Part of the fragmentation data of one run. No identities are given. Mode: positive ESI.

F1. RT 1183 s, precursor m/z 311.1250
strong (>30%): 142.9383 311.1256

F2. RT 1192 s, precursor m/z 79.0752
strong (>30%): 61.0107 63.9977
medium (5-30%): 62.0184
weak (<5%): 62.9899

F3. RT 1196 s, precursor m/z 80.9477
strong (>30%): 65.9935 79.0541 80.9477
medium (5-30%): 53.0387 63.0065

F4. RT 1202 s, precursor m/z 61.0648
strong (>30%): 61.0648
medium (5-30%): 61.0397
weak (<5%): 61.0108 61.0870

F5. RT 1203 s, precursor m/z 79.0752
strong (>30%): 61.0107 63.9977
medium (5-30%): 62.0185
weak (<5%): 62.9899

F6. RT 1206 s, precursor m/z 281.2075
strong (>30%): 281.2082
medium (5-30%): 57.0699 81.0699 95.0855 107.0855 107.8435 109.1009 121.1014 123.1167 151.1115 193.1563 240.0274 251.9685 263.1791

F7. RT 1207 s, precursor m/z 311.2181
strong (>30%): 142.9383
medium (5-30%): 311.2184

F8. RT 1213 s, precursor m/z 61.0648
strong (>30%): 61.0648
medium (5-30%): 61.0397
weak (<5%): 61.0870

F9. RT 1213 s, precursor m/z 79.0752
strong (>30%): 61.0107 63.9977
medium (5-30%): 62.0185
weak (<5%): 62.9900

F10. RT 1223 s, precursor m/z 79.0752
strong (>30%): 61.0107 63.9977
medium (5-30%): 62.0185
weak (<5%): 62.9899

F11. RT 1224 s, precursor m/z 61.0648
strong (>30%): 61.0648
medium (5-30%): 61.0397
weak (<5%): 61.0108 61.0871

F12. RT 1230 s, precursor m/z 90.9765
strong (>30%): 62.9819 65.0385 73.0840 90.9765
medium (5-30%): 55.9385

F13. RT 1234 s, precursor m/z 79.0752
strong (>30%): 61.0107 63.9977
medium (5-30%): 62.0185
weak (<5%): 62.9899

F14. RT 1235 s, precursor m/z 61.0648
strong (>30%): 61.0648
medium (5-30%): 61.0397 61.0842

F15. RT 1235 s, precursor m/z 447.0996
strong (>30%): 311.1255
medium (5-30%): 90.9766 142.9383

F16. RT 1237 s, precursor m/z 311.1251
strong (>30%): 142.9384 311.1255

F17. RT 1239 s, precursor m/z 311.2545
strong (>30%): 142.9383
medium (5-30%): 311.2547

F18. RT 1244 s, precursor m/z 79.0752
strong (>30%): 61.0107 63.9977
medium (5-30%): 62.0185
weak (<5%): 62.9899

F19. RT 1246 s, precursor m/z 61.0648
strong (>30%): 61.0648
medium (5-30%): 61.0397 61.0842

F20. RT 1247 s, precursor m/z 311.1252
strong (>30%): 142.9384 311.1255

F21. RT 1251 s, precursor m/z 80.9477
strong (>30%): 79.0541 80.9477
medium (5-30%): 53.0387 63.0064 65.9935

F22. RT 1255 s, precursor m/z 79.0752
strong (>30%): 61.0107 63.9977
medium (5-30%): 62.0185
weak (<5%): 62.9899

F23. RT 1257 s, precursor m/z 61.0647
strong (>30%): 61.0648
weak (<5%): 58.0809 58.8880

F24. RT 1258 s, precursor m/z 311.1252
strong (>30%): 142.9383 311.1254

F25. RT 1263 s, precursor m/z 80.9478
strong (>30%): 79.0541 80.9478
medium (5-30%): 53.0388 63.0063 65.9935

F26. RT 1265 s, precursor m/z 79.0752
strong (>30%): 61.0107 63.9977
medium (5-30%): 62.0185
weak (<5%): 62.9899

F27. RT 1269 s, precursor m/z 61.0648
strong (>30%): 61.0648
medium (5-30%): 61.0397 61.0841

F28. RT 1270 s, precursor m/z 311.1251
strong (>30%): 142.9383 311.1254

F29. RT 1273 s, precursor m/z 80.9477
strong (>30%): 79.0540 80.9477
medium (5-30%): 53.0387 63.0065 65.9935

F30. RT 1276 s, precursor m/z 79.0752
strong (>30%): 63.9977
medium (5-30%): 61.0107 62.0185
weak (<5%): 62.9899

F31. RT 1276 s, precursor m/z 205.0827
strong (>30%): 205.0830
medium (5-30%): 71.0603 90.9764 98.0437 102.1023 116.1069 119.9717 121.0757 121.1010 147.1169 149.0229 163.0752 187.1119 187.1480

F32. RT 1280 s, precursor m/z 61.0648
strong (>30%): 61.0648
weak (<5%): 56.9326

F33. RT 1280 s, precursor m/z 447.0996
strong (>30%): 311.1253
medium (5-30%): 90.9765 142.9382
weak (<5%): 329.1361

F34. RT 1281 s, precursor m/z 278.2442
strong (>30%): 58.0652 278.2448
medium (5-30%): 139.0961 192.9093 260.2000

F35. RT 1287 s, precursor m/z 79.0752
strong (>30%): 61.0107 63.9977
medium (5-30%): 62.0185
weak (<5%): 62.9899

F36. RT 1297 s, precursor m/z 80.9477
strong (>30%): 79.0541 80.9477
medium (5-30%): 53.0386 63.0065 65.9935

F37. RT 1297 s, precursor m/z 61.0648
strong (>30%): 61.0648 61.0841
medium (5-30%): 61.0397

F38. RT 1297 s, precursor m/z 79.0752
strong (>30%): 61.0107 63.9977
medium (5-30%): 62.0185
weak (<5%): 62.9899

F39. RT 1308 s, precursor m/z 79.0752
strong (>30%): 61.0106 63.9977
medium (5-30%): 62.0185
weak (<5%): 62.9898

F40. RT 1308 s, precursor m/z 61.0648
strong (>30%): 61.0648 61.0841
medium (5-30%): 61.0397

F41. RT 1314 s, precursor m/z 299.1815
strong (>30%): 299.1817
weak (<5%): 62.9816 80.9311 82.9447 90.9763 107.0852 159.1168 231.0737 241.0305 253.1580 257.1528

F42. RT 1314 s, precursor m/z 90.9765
strong (>30%): 65.0386 73.0840 90.9764
medium (5-30%): 59.0645

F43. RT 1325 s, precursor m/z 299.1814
strong (>30%): 299.1817
weak (<5%): 80.9477 82.9446 90.9766 93.0695 107.0854 144.8489 174.0808 210.9493 210.9590 253.1573 257.1528 273.7616 281.1529

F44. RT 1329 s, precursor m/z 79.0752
strong (>30%): 61.0107 63.9978
medium (5-30%): 62.0185
weak (<5%): 62.9899

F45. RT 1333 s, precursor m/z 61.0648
strong (>30%): 61.0648 61.0842
medium (5-30%): 61.0397

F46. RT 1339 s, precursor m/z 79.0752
strong (>30%): 61.0107 63.9977
medium (5-30%): 62.0185
weak (<5%): 62.9899

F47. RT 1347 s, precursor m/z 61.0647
strong (>30%): 61.0648 61.0841
medium (5-30%): 61.0396

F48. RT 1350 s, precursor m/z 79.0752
strong (>30%): 61.0107 63.9977
medium (5-30%): 62.0185
weak (<5%): 62.9899

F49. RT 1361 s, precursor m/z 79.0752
strong (>30%): 61.0107 63.9977
medium (5-30%): 62.0184
weak (<5%): 62.9900

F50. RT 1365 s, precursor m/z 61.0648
strong (>30%): 61.0648 61.0842
medium (5-30%): 61.0397

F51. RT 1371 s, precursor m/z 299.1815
strong (>30%): 299.1816
weak (<5%): 72.0013 82.9447 90.9764 105.0697 107.0852 129.1558 159.1167 164.9199 223.2254 237.1621 253.1580 257.1528 281.1520

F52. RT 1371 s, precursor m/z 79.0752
strong (>30%): 61.0107 63.9977
medium (5-30%): 62.0185 62.9899

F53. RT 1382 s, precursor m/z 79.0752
strong (>30%): 61.0107 63.9977
medium (5-30%): 62.0185
weak (<5%): 62.9900

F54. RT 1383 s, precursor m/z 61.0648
strong (>30%): 61.0649 61.0842
medium (5-30%): 61.0397

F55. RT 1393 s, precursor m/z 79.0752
strong (>30%): 61.0106 63.9977
medium (5-30%): 62.0184
weak (<5%): 62.9899

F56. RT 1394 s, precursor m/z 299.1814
strong (>30%): 299.1816
weak (<5%): 91.0980 94.9057 107.0852 113.0592 145.9240 159.1161 164.9196 182.8073 210.0665 235.1469 253.1573 257.1524 281.1525

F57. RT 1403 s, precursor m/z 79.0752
strong (>30%): 61.0107 63.9977
medium (5-30%): 62.0185
weak (<5%): 62.9899

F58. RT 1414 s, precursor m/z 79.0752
strong (>30%): 61.0107 63.9977
medium (5-30%): 62.0185
weak (<5%): 62.9899

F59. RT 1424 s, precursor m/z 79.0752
strong (>30%): 61.0107 63.9977
medium (5-30%): 62.0185
weak (<5%): 62.9900

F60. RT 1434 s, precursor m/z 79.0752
strong (>30%): 61.0107 63.9977
medium (5-30%): 62.0184
weak (<5%): 62.9899

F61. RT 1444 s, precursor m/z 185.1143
strong (>30%): 185.1147
weak (<5%): 60.0537 73.0470 97.0537 117.9798 124.8312 139.0418 153.0883 157.1011 172.0161 179.1837

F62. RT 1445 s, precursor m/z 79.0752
strong (>30%): 61.0106 63.9977
medium (5-30%): 62.0185
weak (<5%): 62.9899

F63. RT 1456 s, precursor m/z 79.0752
strong (>30%): 61.0106 63.9977
medium (5-30%): 62.0185

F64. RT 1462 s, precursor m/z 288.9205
strong (>30%): 90.9765
medium (5-30%): 220.9339

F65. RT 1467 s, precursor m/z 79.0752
strong (>30%): 61.0107 63.9977
medium (5-30%): 62.0185
weak (<5%): 62.9900

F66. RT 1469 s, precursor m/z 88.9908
strong (>30%): 72.0443
medium (5-30%): 71.0684
weak (<5%): 57.0336

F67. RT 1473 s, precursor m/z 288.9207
strong (>30%): 90.9765
medium (5-30%): 220.9340

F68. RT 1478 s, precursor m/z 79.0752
strong (>30%): 61.0107 63.9977
medium (5-30%): 62.0185
weak (<5%): 62.9900

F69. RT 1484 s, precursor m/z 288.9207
strong (>30%): 90.9765
medium (5-30%): 220.9338

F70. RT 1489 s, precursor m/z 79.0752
strong (>30%): 61.0106 63.9977
medium (5-30%): 62.0185
weak (<5%): 62.9899

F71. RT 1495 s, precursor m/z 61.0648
strong (>30%): 61.0648
medium (5-30%): 61.0397 61.0842

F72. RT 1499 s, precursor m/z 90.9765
strong (>30%): 65.0385 73.0840
medium (5-30%): 59.9557

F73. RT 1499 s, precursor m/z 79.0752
strong (>30%): 61.0107 63.9977
medium (5-30%): 62.0184
weak (<5%): 62.9898

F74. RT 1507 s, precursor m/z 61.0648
strong (>30%): 61.0648
medium (5-30%): 61.0397
weak (<5%): 61.0871

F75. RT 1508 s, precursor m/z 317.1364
strong (>30%): 122.0809
medium (5-30%): 104.0704
weak (<5%): 196.0631

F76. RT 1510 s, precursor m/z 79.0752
strong (>30%): 61.0107 63.9977
medium (5-30%): 62.0185
weak (<5%): 62.9900

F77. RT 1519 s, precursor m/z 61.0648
strong (>30%): 61.0397 61.0648
medium (5-30%): 61.0841

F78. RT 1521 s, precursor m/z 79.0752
strong (>30%): 61.0107 63.9977
medium (5-30%): 62.0185
weak (<5%): 62.9900

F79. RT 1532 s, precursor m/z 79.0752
strong (>30%): 61.0107 63.9977
medium (5-30%): 62.0185
weak (<5%): 62.9899

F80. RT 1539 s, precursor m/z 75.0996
strong (>30%): 75.0996
medium (5-30%): 58.0288

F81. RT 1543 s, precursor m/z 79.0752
strong (>30%): 61.0106 63.9977
medium (5-30%): 62.0185
weak (<5%): 62.9899

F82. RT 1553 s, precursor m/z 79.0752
strong (>30%): 61.0107 63.9977
medium (5-30%): 62.0185
weak (<5%): 62.9899

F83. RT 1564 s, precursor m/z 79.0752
strong (>30%): 61.0106 63.9977
medium (5-30%): 62.0184
weak (<5%): 62.9898

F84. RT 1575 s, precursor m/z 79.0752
strong (>30%): 61.0106 63.9977
medium (5-30%): 62.0184
weak (<5%): 62.9899

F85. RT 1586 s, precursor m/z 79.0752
strong (>30%): 61.0106 63.9977
medium (5-30%): 62.0185
weak (<5%): 62.9899

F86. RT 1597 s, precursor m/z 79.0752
strong (>30%): 61.0107 63.9977
medium (5-30%): 62.0185
weak (<5%): 62.9899

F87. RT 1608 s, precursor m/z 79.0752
strong (>30%): 61.0107 63.9977
medium (5-30%): 62.0185
weak (<5%): 62.9899

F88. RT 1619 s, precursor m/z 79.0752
strong (>30%): 61.0107 63.9977
medium (5-30%): 62.0185
weak (<5%): 62.9899

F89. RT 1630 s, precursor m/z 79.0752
strong (>30%): 61.0107 63.9977
medium (5-30%): 62.0185
weak (<5%): 62.9899

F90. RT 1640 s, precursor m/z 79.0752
strong (>30%): 61.0107 63.9977
medium (5-30%): 62.0185
weak (<5%): 62.9899

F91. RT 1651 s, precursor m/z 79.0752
strong (>30%): 61.0107 63.9977
medium (5-30%): 62.0185
weak (<5%): 62.9899

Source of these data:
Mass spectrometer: Q Exactive HF
Material: river surface water
Setting: river, Luxembourg monitoring
Extract: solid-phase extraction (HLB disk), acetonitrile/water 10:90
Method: LC-HRMS Q Exactive HF, positive mode
Project: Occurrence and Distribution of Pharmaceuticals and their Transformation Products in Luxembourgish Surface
